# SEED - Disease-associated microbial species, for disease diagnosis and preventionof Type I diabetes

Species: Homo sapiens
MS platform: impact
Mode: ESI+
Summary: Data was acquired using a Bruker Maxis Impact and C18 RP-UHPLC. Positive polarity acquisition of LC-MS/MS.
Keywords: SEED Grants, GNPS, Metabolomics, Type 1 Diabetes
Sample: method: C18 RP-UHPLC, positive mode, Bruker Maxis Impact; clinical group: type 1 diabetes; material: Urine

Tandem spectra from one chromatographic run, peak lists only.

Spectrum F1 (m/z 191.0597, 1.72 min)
91.054;1000
97.992;80
124.007;165
140.004;95
142.017;375
158.015;102
160.030;279
162.056;84
176.025;113
178.039;55

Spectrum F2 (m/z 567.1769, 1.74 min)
259.077;495
260.073;61
277.087;1000
278.088;141
303.069;145
312.074;142
321.079;104
344.129;173
479.196;83
567.177;150

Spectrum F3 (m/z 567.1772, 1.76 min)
259.077;414
260.066;72
277.088;1000
278.090;167
303.069;122
312.073;133
321.078;68
344.130;149
479.197;67
567.176;118

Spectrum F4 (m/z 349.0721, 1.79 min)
97.991;372
116.002;346
134.014;294
206.050;293
218.050;454
224.059;208
236.060;696
259.076;654
260.061;274
277.087;1000

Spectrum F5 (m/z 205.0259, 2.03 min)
84.960;1000
91.055;266
98.986;361
102.971;190
116.997;287
144.993;183
156.973;160
163.003;156
174.986;309
184.966;145

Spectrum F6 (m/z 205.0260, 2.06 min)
84.960;1000
98.987;712
102.970;143
116.998;434
135.009;301
144.994;280
153.019;155
156.977;192
163.004;288
174.987;488

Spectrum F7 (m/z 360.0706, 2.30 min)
142.020;84
162.056;97
163.080;161
184.038;1000
185.042;127
199.027;74
208.033;58
217.042;70
226.039;84
336.915;111

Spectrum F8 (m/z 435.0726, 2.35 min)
200.002;267
218.015;448
236.024;682
246.009;213
254.035;1000
264.021;349
278.035;253
288.020;161
306.029;420
324.041;334

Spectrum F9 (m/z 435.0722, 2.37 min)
218.014;336
236.024;763
246.008;207
254.037;1000
255.039;196
264.020;332
278.035;378
288.019;236
306.032;525
324.042;208

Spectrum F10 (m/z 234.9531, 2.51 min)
84.960;72
130.064;63
158.926;81
163.000;58
173.029;117
174.034;118
197.015;49
198.929;105
216.943;215
234.952;1000

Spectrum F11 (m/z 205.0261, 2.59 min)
84.960;1000
98.987;578
116.998;295
135.008;82
144.991;203
153.020;107
156.976;137
163.005;199
174.986;472
181.013;88

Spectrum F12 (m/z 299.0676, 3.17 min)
105.033;227
105.069;96
160.993;171
179.004;578
197.013;629
215.024;1000
225.044;138
243.057;117
261.004;203
269.036;99

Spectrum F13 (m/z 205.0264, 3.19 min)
84.959;1000
98.987;419
102.972;206
116.999;297
135.008;211
139.034;108
144.992;184
163.004;205
181.017;112
197.012;124

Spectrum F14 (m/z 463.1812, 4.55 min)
111.007;96
129.019;1000
139.005;215
141.018;126
157.014;160
185.083;511
195.030;147
287.162;199
389.253;152
461.270;171

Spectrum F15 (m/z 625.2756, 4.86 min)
393.972;26
455.991;22
475.994;26
477.989;45
540.006;120
541.008;25
558.018;49
583.254;46
622.029;1000
623.032;266

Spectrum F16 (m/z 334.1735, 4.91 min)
105.035;138
149.062;1000
158.928;199
176.941;153
204.934;142
214.918;279
222.949;109
232.928;339
250.940;604
258.965;132

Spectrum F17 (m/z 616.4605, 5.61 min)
117.092;1000
175.134;464
352.954;216
437.301;259
455.988;221
475.987;264
477.990;483
540.008;675
558.016;597
613.333;435

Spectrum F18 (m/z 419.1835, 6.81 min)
146.983;88
221.057;102
285.112;59
321.147;147
419.184;1000

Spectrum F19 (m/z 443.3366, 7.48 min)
179.070;57
332.894;37
389.176;59
443.335;1000

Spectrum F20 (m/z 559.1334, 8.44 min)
240.923;46
301.209;40
382.831;25
559.133;1000

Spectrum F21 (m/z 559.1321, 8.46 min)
240.924;45
288.922;38
300.880;23
308.903;22
400.839;23
559.131;1000

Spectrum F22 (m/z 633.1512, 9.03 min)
158.967;159
226.955;287
337.104;352
338.115;42
362.858;44
633.149;1000

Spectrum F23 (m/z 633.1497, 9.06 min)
90.975;41
158.967;94
226.953;278
337.105;367
338.110;68
362.932;46
633.151;1000

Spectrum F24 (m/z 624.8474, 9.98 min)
158.967;61
216.925;57
218.923;32
226.953;99
475.993;31
477.991;60
540.004;120
558.018;34
622.030;1000
623.032;156

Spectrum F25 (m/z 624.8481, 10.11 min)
90.977;34
158.967;75
216.923;104
226.953;122
475.998;35
477.988;40
540.006;126
558.015;44
622.028;1000
623.034;151

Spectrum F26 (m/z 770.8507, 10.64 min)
90.977;76
129.989;29
158.966;164
216.924;26
226.953;1000
265.964;45
294.941;84
362.929;239
430.916;143
498.900;31

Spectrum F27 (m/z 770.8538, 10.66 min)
90.978;59
129.988;33
158.967;142
226.954;1000
227.959;60
265.965;50
294.939;70
362.926;207
430.913;140
498.907;34

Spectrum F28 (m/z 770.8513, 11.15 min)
90.977;24
158.966;139
226.953;1000
227.957;72
265.965;28
294.942;78
295.943;20
362.928;230
430.915;108
498.903;25

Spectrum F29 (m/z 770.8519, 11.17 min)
90.977;45
158.966;195
226.954;1000
227.957;59
228.961;22
294.942;69
362.928;200
430.914;123
431.922;22

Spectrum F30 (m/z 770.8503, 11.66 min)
90.977;35
158.966;148
226.953;1000
227.957;35
265.965;32
294.942;69
362.928;207
363.932;21
430.913;131

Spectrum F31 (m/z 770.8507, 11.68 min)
90.977;41
158.966;193
226.954;1000
227.956;57
256.962;21
265.964;44
294.942;83
362.928;242
430.915;133
498.900;24

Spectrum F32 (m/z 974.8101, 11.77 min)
90.977;76
158.966;111
226.954;1000
294.942;130
362.927;703
430.916;708
431.914;137
498.903;260
566.894;181
634.876;117

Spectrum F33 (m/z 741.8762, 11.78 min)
90.976;85
129.988;215
158.967;277
197.976;130
226.953;1000
265.964;930
333.946;87
362.930;158
401.942;123
469.924;91

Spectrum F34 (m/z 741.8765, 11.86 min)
90.977;101
129.988;252
158.965;272
197.977;107
226.954;845
265.965;1000
294.940;94
362.927;121
401.938;147
430.912;75

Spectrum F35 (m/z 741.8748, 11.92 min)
90.976;76
129.988;188
158.964;209
226.952;774
265.964;1000
270.978;62
294.941;69
362.925;92
401.935;105
430.910;70

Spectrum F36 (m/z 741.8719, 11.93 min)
90.977;86
129.988;239
158.965;237
197.977;122
226.953;822
265.963;1000
266.967;95
362.927;95
401.938;91
469.929;86

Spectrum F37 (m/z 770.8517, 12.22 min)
90.977;44
158.965;168
226.954;1000
227.956;25
288.921;37
294.940;47
362.930;176
430.915;109

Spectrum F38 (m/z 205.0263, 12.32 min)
84.960;1000
98.987;500
102.970;144
116.998;227
120.983;61
135.009;130
144.993;271
153.020;43
163.004;186
181.014;84

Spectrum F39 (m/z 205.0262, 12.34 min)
84.960;1000
98.987;457
102.971;192
116.998;251
120.982;52
135.008;175
144.993;212
153.022;88
163.004;211
181.015;88

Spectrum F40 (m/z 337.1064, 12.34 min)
84.960;163
158.930;251
186.923;257
194.950;245
204.936;209
214.920;395
222.946;203
232.930;668
250.940;1000
337.107;165
